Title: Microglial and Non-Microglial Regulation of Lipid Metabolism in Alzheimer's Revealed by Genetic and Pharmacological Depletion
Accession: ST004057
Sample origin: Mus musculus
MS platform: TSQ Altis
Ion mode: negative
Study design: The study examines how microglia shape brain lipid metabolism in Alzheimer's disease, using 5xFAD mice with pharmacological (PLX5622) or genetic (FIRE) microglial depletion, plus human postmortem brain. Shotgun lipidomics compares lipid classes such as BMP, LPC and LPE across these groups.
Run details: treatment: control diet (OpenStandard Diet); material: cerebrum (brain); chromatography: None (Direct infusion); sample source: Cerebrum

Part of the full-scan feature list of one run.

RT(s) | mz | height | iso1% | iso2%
7 | 999.1 | 2.7e4 | - | -
8 | 665.6 | 7.6e4 | - | -
8 | 500.3 | 7.0e4 | - | -
8 | 674.7 | 6.4e4 | - | -
8 | 607.1 | 5.7e4 | - | -
8 | 652.6 | 5.1e4 | - | -
8 | 510.5 | 4.9e4 | - | -
8 | 968.4 | 4.2e4 | - | -
8 | 961.2 | 4.1e4 | - | -
8 | 628.1 | 4.1e4 | - | -
8 | 934.4 | 3.1e4 | - | -
8 | 990.0 | 3.0e4 | - | -
8 | 928.8 | 2.6e4 | - | -
8 | 613.4 | 6.2e4 | - | -
8 | 727.8 | 5.9e4 | - | -
8 | 716.6 | 5.8e4 | - | -
8 | 873.5 | 5.5e4 | - | -
8 | 730.2 | 5.1e4 | - | -
8 | 682.3 | 5.1e4 | - | -
8 | 695.6 | 5.0e4 | - | -
8 | 683.1 | 4.4e4 | - | -
8 | 572.2 | 4.4e4 | - | -
8 | 987.8 | 4.0e4 | - | -
8 | 915.7 | 3.8e4 | - | -
8 | 804.1 | 3.5e4 | - | -
8 | 956.2 | 3.5e4 | - | -
8 | 974.5 | 3.2e4 | - | -
9 | 550.8 | 7.5e4 | 50 | -
9 | 740.8 | 6.8e4 | - | -
9 | 507.6 | 6.6e4 | - | -
9 | 978.1 | 5.4e4 | - | -
9 | 950.7 | 4.7e4 | - | -
9 | 893.4 | 4.7e4 | - | -
9 | 630.4 | 4.3e4 | - | -
9 | 983.1 | 4.1e4 | - | -
9 | 952.3 | 4.1e4 | - | -
9 | 595.9 | 3.6e4 | - | -
9 | 642.1 | 3.1e4 | - | -
9 | 955.2 | 2.4e4 | - | -
9 | 878.5 | 1.6e5 | - | -
